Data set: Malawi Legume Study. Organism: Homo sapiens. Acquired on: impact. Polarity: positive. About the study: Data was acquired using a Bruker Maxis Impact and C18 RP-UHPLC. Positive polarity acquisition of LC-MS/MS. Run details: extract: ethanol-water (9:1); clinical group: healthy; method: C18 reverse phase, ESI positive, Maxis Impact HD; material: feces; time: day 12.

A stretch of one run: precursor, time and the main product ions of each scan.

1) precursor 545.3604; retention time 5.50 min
{86.062 (9), 151.129 (14), 162.111 (10), 337.102 (13), 338.099 (9), 356.121 (10), 360.935 (11), 487.272 (10), 542.315 (14), 545.365 (100)}

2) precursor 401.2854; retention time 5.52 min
{133.064 (9), 141.998 (8), 149.018 (8), 371.097 (8), 377.971 (8), 384.312 (25), 385.325 (11), 399.215 (11), 399.308 (34), 401.287 (100)}

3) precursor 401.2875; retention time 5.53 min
{115.963 (10), 149.058 (9), 178.891 (8), 197.012 (11), 366.290 (9), 383.220 (8), 384.310 (16), 399.075 (9), 399.309 (20), 401.285 (100)}

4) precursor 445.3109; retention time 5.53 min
{130.051 (11), 163.075 (10), 198.020 (9), 201.031 (8), 243.057 (11), 259.023 (9), 285.240 (10), 300.166 (9), 439.978 (9), 445.312 (100)}

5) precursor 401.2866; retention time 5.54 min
{95.063 (6), 133.060 (19), 179.011 (8), 306.278 (13), 376.999 (9), 378.007 (6), 384.313 (13), 399.073 (10), 399.306 (31), 401.287 (100)}

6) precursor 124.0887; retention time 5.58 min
{78.098 (2), 84.045 (4), 101.036 (4), 124.086 (100)}

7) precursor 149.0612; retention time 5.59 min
{82.070 (2), 95.051 (1), 105.034 (21), 128.024 (3), 149.059 (100)}

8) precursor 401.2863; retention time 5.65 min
{118.002 (8), 133.968 (12), 187.019 (8), 207.983 (8), 254.836 (8), 273.063 (9), 399.071 (15), 399.229 (9), 399.303 (35), 401.286 (100)}

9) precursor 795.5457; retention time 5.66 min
{149.056 (5), 338.078 (5), 429.103 (4), 462.257 (4), 552.171 (5), 733.023 (5), 750.113 (5), 791.600 (7), 793.574 (5), 795.544 (100)}

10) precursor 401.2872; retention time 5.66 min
{132.979 (13), 133.058 (12), 161.010 (11), 179.010 (13), 321.141 (12), 326.046 (12), 367.005 (13), 389.094 (18), 399.305 (33), 401.289 (100)}

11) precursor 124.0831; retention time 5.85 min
{116.967 (3), 124.087 (100)}

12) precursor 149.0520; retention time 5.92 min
{87.008 (10), 105.033 (100), 121.032 (6), 130.087 (10), 133.063 (11)}

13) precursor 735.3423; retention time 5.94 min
{146.980 (10), 221.116 (7), 321.143 (10), 322.143 (7), 337.101 (8), 421.234 (100), 422.237 (28), 423.237 (15), 481.990 (9), 556.859 (9)}

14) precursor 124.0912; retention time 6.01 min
{96.046 (4), 124.088 (100)}

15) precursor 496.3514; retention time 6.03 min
{86.087 (9), 125.000 (10), 184.074 (100), 188.123 (8), 240.249 (9), 261.177 (10), 284.033 (8), 313.272 (10), 429.097 (8), 471.536 (8)}

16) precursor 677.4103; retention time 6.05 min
{204.085 (4), 245.144 (3), 295.930 (3), 337.041 (4), 337.103 (37), 338.118 (6), 365.135 (100), 366.138 (24), 538.528 (3), 677.412 (23)}

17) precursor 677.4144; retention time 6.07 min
{184.071 (7), 337.058 (4), 337.103 (63), 338.107 (7), 365.134 (100), 365.228 (3), 366.135 (22), 538.518 (5), 631.398 (5), 677.411 (28)}

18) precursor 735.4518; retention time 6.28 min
{91.051 (8), 190.879 (8), 219.083 (9), 287.139 (8), 387.002 (10), 438.293 (8), 689.470 (12), 732.519 (8), 732.568 (14), 735.453 (100)}

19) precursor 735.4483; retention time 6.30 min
{89.059 (10), 145.099 (10), 177.117 (14), 184.074 (14), 418.680 (10), 678.244 (11), 689.447 (19), 720.897 (10), 732.491 (15), 735.451 (100)}

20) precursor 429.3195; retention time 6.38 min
{85.028 (11), 140.993 (9), 154.078 (11), 172.993 (10), 181.868 (11), 260.029 (8), 279.119 (8), 362.059 (8), 368.169 (11), 429.319 (100)}

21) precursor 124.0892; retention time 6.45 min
{83.061 (2), 84.047 (3), 84.080 (2), 115.964 (3), 124.087 (100)}

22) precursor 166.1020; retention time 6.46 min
{82.024 (7), 84.960 (39), 85.044 (7), 124.087 (100), 125.073 (9), 125.984 (13), 127.053 (8), 148.084 (9), 151.010 (7), 156.965 (10)}

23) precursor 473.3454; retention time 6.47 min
{156.984 (8), 175.129 (10), 176.028 (9), 253.965 (9), 259.107 (8), 299.121 (9), 302.228 (11), 337.107 (13), 340.222 (9), 473.343 (100)}

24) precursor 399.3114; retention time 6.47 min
{86.029 (10), 105.069 (6), 115.960 (13), 131.972 (6), 225.186 (5), 269.033 (6), 275.275 (7), 283.250 (7), 357.997 (6), 399.310 (100)}

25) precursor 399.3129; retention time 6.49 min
{149.061 (48), 160.991 (29), 219.036 (30), 305.180 (35), 336.777 (28), 337.106 (100), 348.657 (36), 366.992 (34), 378.003 (45), 389.094 (28)}

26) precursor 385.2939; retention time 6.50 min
{125.102 (12), 138.064 (7), 286.046 (7), 289.159 (7), 295.982 (6), 303.109 (7), 319.095 (6), 334.088 (7), 367.284 (11), 385.294 (100)}

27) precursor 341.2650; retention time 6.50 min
{105.039 (5), 106.032 (6), 163.075 (91), 164.073 (4), 281.141 (4), 299.074 (5), 339.109 (49), 339.154 (6), 339.259 (12), 341.266 (100)}

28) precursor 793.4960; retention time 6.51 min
{149.065 (7), 248.204 (7), 299.144 (8), 477.282 (7), 525.432 (7), 696.445 (7), 735.443 (7), 747.488 (12), 789.536 (11), 793.492 (100)}

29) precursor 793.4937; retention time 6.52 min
{87.030 (6), 168.029 (6), 226.112 (6), 326.892 (6), 337.108 (12), 428.884 (7), 447.022 (6), 629.343 (6), 747.506 (11), 793.489 (100)}

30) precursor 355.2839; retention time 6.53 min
{75.023 (8), 78.005 (8), 99.065 (8), 101.073 (7), 186.999 (7), 289.225 (9), 319.228 (8), 330.203 (10), 331.302 (12), 355.280 (100)}

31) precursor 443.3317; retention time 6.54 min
{100.103 (9), 251.027 (9), 275.013 (8), 283.146 (8), 356.018 (7), 360.181 (9), 379.254 (8), 439.182 (7), 441.391 (9), 443.331 (100)}

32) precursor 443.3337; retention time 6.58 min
{85.031 (5), 98.108 (4), 123.041 (5), 133.097 (4), 149.061 (4), 184.075 (4), 216.059 (5), 399.198 (6), 409.058 (4), 443.336 (100)}

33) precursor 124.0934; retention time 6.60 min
{84.053 (100), 99.951 (81), 116.971 (96)}

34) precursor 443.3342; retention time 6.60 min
{101.062 (8), 101.072 (9), 116.067 (8), 237.111 (8), 304.932 (8), 337.117 (14), 353.115 (8), 368.064 (10), 375.149 (8), 443.331 (100)}

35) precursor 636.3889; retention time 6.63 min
{126.037 (10), 142.121 (7), 142.982 (11), 173.967 (9), 330.113 (9), 337.105 (100), 338.116 (37), 458.799 (7), 485.934 (8), 493.975 (7)}

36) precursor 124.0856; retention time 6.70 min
{79.057 (3), 115.963 (3), 124.087 (100)}

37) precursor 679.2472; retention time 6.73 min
{244.959 (5), 337.106 (71), 337.199 (5), 338.113 (13), 365.136 (100), 366.140 (24), 537.490 (4), 538.517 (10), 677.398 (6), 677.462 (4)}

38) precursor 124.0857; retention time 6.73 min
{83.061 (3), 113.967 (2), 116.974 (2), 124.087 (100)}

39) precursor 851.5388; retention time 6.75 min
{184.057 (5), 247.129 (6), 377.270 (10), 436.339 (5), 636.220 (5), 727.960 (5), 847.581 (7), 848.597 (5), 849.967 (5), 851.534 (100)}

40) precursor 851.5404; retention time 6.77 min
{241.108 (7), 307.151 (8), 451.190 (8), 531.327 (8), 614.832 (7), 805.523 (19), 847.544 (12), 848.593 (13), 849.073 (9), 851.536 (100)}

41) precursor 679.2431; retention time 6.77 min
{140.073 (5), 337.104 (37), 338.108 (8), 365.135 (100), 366.138 (22), 537.492 (6), 538.519 (8), 542.084 (3), 573.372 (3), 677.415 (4)}

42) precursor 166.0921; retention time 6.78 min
{80.949 (4), 82.027 (6), 107.049 (5), 108.042 (4), 124.087 (100), 125.069 (21), 137.113 (7), 148.080 (8), 149.087 (8), 166.096 (82)}

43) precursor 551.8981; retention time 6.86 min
{81.033 (54), 175.132 (100), 177.113 (35), 278.896 (39), 337.109 (63), 338.109 (49), 543.891 (46), 548.373 (37), 549.087 (50), 549.509 (35)}

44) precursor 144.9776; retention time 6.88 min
{85.041 (15), 98.985 (7), 104.042 (7), 121.964 (100), 122.941 (7), 123.962 (12), 131.959 (16), 133.956 (5)}

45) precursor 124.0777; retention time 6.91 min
{83.062 (57), 97.027 (100), 106.871 (97)}

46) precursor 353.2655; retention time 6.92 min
{89.060 (2), 138.880 (2), 184.075 (3), 227.041 (2), 270.145 (2), 278.153 (2), 327.232 (3), 331.298 (2), 351.181 (4), 353.265 (100)}

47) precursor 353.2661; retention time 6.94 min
{113.083 (1), 131.089 (2), 235.137 (2), 267.015 (1), 335.113 (1), 351.109 (2), 351.179 (3), 351.259 (4), 351.750 (2), 353.266 (100)}

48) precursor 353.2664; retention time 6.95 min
{85.100 (8), 112.029 (4), 121.028 (3), 184.076 (3), 303.681 (4), 331.322 (5), 350.763 (5), 351.175 (7), 351.256 (5), 353.267 (100)}

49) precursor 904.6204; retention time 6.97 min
{159.142 (33), 203.141 (31), 228.978 (33), 234.083 (41), 238.085 (37), 280.927 (31), 542.109 (32), 647.634 (35), 863.557 (40), 904.619 (100)}

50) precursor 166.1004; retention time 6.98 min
{84.958 (7), 102.973 (4), 109.001 (4), 124.088 (82), 125.070 (9), 126.062 (5), 138.065 (4), 138.096 (5), 149.084 (6), 166.098 (100)}

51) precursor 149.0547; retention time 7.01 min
{105.035 (100), 107.084 (27), 145.082 (33)}

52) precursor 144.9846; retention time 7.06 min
{85.040 (13), 87.020 (5), 104.046 (13), 121.966 (100), 131.961 (5), 144.985 (19)}

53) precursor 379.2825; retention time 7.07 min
{121.034 (6), 145.093 (5), 251.038 (4), 296.151 (4), 363.312 (6), 369.012 (7), 377.091 (4), 377.174 (6), 377.263 (27), 379.280 (100)}

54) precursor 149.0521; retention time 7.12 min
{105.034 (100), 106.035 (15), 125.944 (19)}

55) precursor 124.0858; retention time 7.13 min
{82.062 (2), 83.061 (4), 99.948 (2), 107.065 (2), 117.959 (2), 124.087 (100)}

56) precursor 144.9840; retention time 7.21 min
{103.049 (3), 104.040 (11), 121.967 (100), 122.966 (8), 124.087 (5), 129.025 (5), 131.961 (8), 133.955 (3), 134.014 (3), 144.980 (12)}

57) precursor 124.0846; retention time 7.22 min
{84.041 (1), 111.039 (1), 116.971 (1), 124.086 (100)}

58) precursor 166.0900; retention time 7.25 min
{81.046 (5), 124.088 (100), 125.090 (19), 126.076 (6), 132.985 (4), 135.040 (4), 148.112 (4), 149.063 (5), 150.063 (5), 151.076 (5)}

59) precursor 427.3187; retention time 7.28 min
{95.084 (62), 101.068 (58), 117.088 (78), 121.100 (60), 253.274 (56), 258.002 (49), 336.314 (98), 425.172 (80), 425.240 (62), 425.288 (100)}

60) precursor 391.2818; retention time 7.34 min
{117.959 (4), 123.081 (4), 199.135 (4), 203.031 (4), 215.077 (5), 247.128 (4), 300.053 (4), 389.040 (6), 389.247 (10), 391.280 (100)}

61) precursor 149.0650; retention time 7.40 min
{80.979 (10), 105.012 (9), 105.033 (100), 135.080 (13)}

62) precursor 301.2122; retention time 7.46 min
{83.091 (5), 92.066 (5), 109.098 (5), 174.170 (7), 187.056 (5), 240.249 (10), 258.230 (12), 258.249 (12), 277.263 (11), 301.209 (100)}

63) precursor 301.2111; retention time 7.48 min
{123.115 (9), 136.917 (8), 137.043 (7), 151.060 (7), 240.246 (16), 241.244 (12), 258.252 (52), 276.258 (16), 299.124 (7), 301.212 (100)}

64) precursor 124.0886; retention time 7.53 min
{78.039 (1), 83.064 (2), 84.066 (1), 107.064 (4), 124.087 (100)}

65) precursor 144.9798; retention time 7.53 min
{85.028 (3), 104.048 (4), 121.966 (100), 122.966 (7), 123.963 (5), 131.963 (12), 144.983 (25)}

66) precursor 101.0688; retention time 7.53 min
{83.087 (5), 101.071 (100)}

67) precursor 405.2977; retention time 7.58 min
{156.013 (2), 303.229 (3), 337.110 (2), 339.210 (3), 340.218 (3), 347.162 (2), 360.324 (12), 361.329 (3), 403.175 (2), 405.297 (100)}

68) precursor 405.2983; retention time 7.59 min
{278.142 (12), 303.229 (17), 337.107 (26), 339.223 (21), 360.185 (13), 360.322 (30), 402.967 (14), 403.243 (19), 403.362 (19), 405.297 (100)}

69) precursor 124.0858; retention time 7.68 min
{83.061 (3), 112.043 (1), 124.086 (100)}

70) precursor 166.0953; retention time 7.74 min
{80.951 (4), 84.961 (3), 107.061 (3), 124.052 (5), 124.088 (71), 125.058 (9), 125.081 (6), 148.087 (3), 149.082 (5), 166.098 (100)}

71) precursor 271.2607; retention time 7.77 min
{86.103 (97), 135.002 (74), 148.089 (100), 149.073 (86), 173.127 (83), 213.090 (83), 228.113 (66), 230.082 (63), 230.142 (91), 235.102 (63)}

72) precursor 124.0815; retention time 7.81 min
{83.060 (100), 84.047 (69), 98.095 (44), 112.040 (50), 115.963 (38)}

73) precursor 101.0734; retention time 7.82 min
{83.086 (6), 89.004 (5), 98.009 (10), 101.070 (100)}

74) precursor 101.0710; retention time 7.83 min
{84.087 (16), 101.071 (100)}

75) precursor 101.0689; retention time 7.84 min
{98.010 (8), 101.070 (100)}

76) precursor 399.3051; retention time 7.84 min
{115.970 (8), 157.086 (6), 182.094 (11), 183.955 (7), 232.918 (6), 286.944 (8), 305.978 (6), 340.242 (6), 376.971 (6), 399.309 (100)}

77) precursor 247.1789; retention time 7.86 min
{121.077 (6), 124.086 (100), 153.092 (6), 165.097 (11), 187.065 (5), 188.989 (5), 189.108 (11), 189.144 (6), 206.141 (5), 228.091 (6)}

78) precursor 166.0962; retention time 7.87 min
{84.047 (5), 84.954 (3), 108.064 (5), 109.001 (3), 124.087 (73), 125.078 (12), 138.996 (3), 148.084 (6), 149.073 (2), 166.097 (100)}

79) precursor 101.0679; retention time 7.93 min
{83.084 (6), 89.004 (6), 98.006 (12), 101.071 (100)}

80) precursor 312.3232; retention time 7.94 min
{149.042 (9), 149.061 (65), 160.990 (9), 217.070 (9), 230.120 (11), 270.281 (46), 304.188 (10), 310.136 (10), 310.309 (10), 312.327 (100)}

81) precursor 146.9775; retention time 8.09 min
{104.048 (4), 122.967 (6), 123.965 (100), 125.965 (4), 130.025 (6), 146.979 (32)}

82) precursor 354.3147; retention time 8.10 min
{77.003 (47), 97.012 (37), 181.060 (43), 184.879 (43), 229.194 (40), 230.144 (100), 260.202 (56), 295.148 (49), 312.301 (46), 331.301 (66)}

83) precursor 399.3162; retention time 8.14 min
{147.126 (78), 152.010 (61), 154.055 (45), 159.102 (78), 162.909 (47), 171.954 (49), 226.953 (45), 324.150 (45), 327.107 (59), 397.285 (100)}

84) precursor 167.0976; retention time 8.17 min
{84.043 (6), 111.057 (6), 123.087 (7), 124.087 (100), 125.083 (21), 138.103 (6), 139.067 (5), 139.091 (8), 150.067 (9), 167.100 (35)}

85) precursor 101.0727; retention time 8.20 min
{100.079 (7), 100.112 (24), 101.072 (100)}

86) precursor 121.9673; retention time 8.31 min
{92.064 (3), 106.067 (3), 121.967 (100)}

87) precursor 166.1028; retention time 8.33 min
{83.064 (4), 123.081 (4), 123.092 (6), 124.065 (4), 124.088 (100), 125.090 (12), 127.076 (6), 148.088 (8), 149.072 (4), 150.060 (4)}

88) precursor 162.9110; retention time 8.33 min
{116.969 (59), 121.066 (68), 123.094 (74), 137.072 (62), 145.080 (53), 146.071 (53), 147.056 (77), 147.092 (100)}

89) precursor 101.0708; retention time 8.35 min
{83.086 (11), 101.072 (100)}

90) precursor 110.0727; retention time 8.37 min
{79.003 (5), 88.003 (13), 97.009 (31), 98.015 (8), 106.013 (13), 107.017 (6), 110.073 (100)}

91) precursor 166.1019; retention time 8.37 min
{84.044 (4), 124.087 (99), 125.071 (9), 125.090 (4), 126.101 (3), 148.088 (7), 148.113 (2), 149.069 (3), 150.097 (3), 166.099 (100)}

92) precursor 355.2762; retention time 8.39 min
{103.051 (55), 104.081 (41), 172.979 (33), 184.888 (55), 205.108 (34), 218.920 (34), 226.947 (38), 230.160 (55), 313.185 (34), 353.178 (100)}

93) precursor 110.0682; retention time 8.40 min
{88.006 (36), 96.012 (5), 97.014 (34), 106.017 (8), 110.072 (100)}

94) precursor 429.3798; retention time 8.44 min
{81.071 (19), 90.978 (31), 169.991 (18), 184.890 (20), 226.953 (72), 312.306 (18), 324.806 (15), 344.152 (15), 427.308 (100), 427.347 (32)}

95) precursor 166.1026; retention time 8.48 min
{81.042 (6), 83.060 (12), 84.044 (5), 108.065 (3), 123.089 (5), 124.086 (100), 125.085 (11), 127.087 (4), 148.084 (10), 149.087 (5)}

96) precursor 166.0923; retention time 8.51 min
{80.053 (7), 81.043 (4), 107.056 (6), 124.087 (100), 125.072 (10), 127.041 (4), 148.064 (4), 148.090 (18), 149.073 (9), 150.063 (9)}

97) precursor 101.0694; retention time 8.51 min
{100.075 (2), 100.113 (15), 101.071 (100), 101.093 (4)}

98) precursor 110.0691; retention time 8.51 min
{96.987 (11), 97.010 (79), 106.014 (30), 110.070 (100)}

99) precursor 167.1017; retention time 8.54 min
{84.044 (3), 96.075 (4), 108.064 (4), 110.066 (5), 123.053 (3), 124.088 (100), 125.082 (21), 126.054 (4), 148.091 (3), 167.099 (24)}

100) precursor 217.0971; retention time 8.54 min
{80.948 (43), 90.976 (100), 94.064 (49), 119.073 (40), 148.012 (42), 161.104 (49), 175.115 (49), 176.077 (43), 189.011 (66), 215.088 (43)}

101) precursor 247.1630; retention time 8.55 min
{124.087 (100), 125.088 (13), 148.086 (10), 149.086 (5), 162.083 (5), 165.115 (6), 189.116 (10), 206.105 (5), 206.135 (6), 221.913 (4)}

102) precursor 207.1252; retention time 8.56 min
{148.085 (28), 149.080 (14), 149.103 (12), 150.065 (15), 150.097 (9), 163.060 (9), 165.113 (100), 166.103 (9), 189.108 (9), 207.126 (59)}

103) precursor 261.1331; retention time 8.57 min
{82.945 (6), 126.029 (8), 136.090 (7), 139.086 (5), 189.091 (7), 218.046 (5), 243.123 (5), 245.074 (8), 259.113 (6), 261.133 (100)}

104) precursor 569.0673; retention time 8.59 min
{186.124 (59), 226.954 (68), 284.818 (59), 302.206 (61), 310.311 (100), 312.324 (64), 482.964 (66), 496.831 (73), 516.556 (70), 567.398 (79)}

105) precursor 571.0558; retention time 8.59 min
{75.969 (11), 81.032 (11), 87.045 (10), 117.091 (22), 169.034 (10), 175.134 (15), 300.298 (9), 337.106 (12), 446.933 (9), 571.053 (100)}

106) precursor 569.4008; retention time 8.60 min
{81.031 (84), 157.101 (59), 158.963 (59), 184.889 (90), 215.139 (59), 244.164 (93), 282.276 (98), 287.196 (100), 371.239 (67), 525.903 (59)}

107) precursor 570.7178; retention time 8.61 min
{117.090 (23), 168.039 (5), 175.124 (6), 184.889 (8), 186.125 (12), 306.199 (5), 337.105 (8), 365.144 (9), 535.821 (7), 570.721 (100)}

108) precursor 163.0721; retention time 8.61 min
{82.064 (35), 97.057 (41), 105.032 (100), 114.985 (37), 120.057 (47), 122.096 (43), 123.064 (55), 124.087 (61), 146.065 (63), 148.086 (84)}

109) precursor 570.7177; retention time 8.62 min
{81.032 (9), 186.122 (23), 215.153 (7), 267.191 (12), 296.911 (7), 302.208 (10), 315.879 (6), 337.109 (11), 485.309 (6), 570.720 (100)}

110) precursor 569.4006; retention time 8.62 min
{117.091 (94), 132.988 (38), 158.964 (100), 186.117 (38), 226.949 (44), 233.024 (38), 244.104 (37), 525.845 (48), 561.366 (35), 567.351 (42)}

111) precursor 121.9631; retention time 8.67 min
{119.005 (7), 121.966 (100)}

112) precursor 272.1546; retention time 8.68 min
{148.091 (10), 150.079 (10), 180.009 (9), 190.099 (13), 214.101 (11), 230.141 (49), 231.125 (14), 254.252 (15), 262.705 (15), 270.279 (100)}

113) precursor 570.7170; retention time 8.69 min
{157.103 (11), 184.886 (13), 186.118 (15), 233.031 (15), 331.220 (9), 337.118 (9), 365.135 (10), 505.339 (11), 568.567 (20), 570.717 (100)}

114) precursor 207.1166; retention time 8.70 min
{83.060 (15), 107.062 (7), 123.054 (8), 124.084 (7), 136.967 (7), 148.088 (32), 149.073 (7), 150.046 (7), 165.114 (100), 166.104 (29)}

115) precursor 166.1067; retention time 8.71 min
{82.943 (3), 83.063 (9), 85.039 (4), 107.061 (7), 123.094 (7), 124.087 (100), 125.083 (13), 148.086 (11), 149.089 (3), 150.069 (3)}

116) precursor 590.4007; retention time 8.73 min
{184.891 (23), 215.148 (15), 216.921 (11), 255.149 (11), 423.204 (11), 570.714 (11), 587.551 (100), 588.396 (13), 588.554 (38), 590.400 (73)}

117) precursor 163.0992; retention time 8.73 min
{95.064 (5), 99.968 (5), 105.037 (6), 117.957 (6), 117.977 (6), 122.061 (7), 123.070 (4), 146.104 (7), 148.089 (10), 163.099 (100)}

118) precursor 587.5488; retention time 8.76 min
{175.133 (8), 215.137 (6), 244.168 (18), 299.140 (5), 313.205 (5), 447.391 (7), 494.907 (5), 583.891 (5), 585.429 (5), 587.542 (100)}
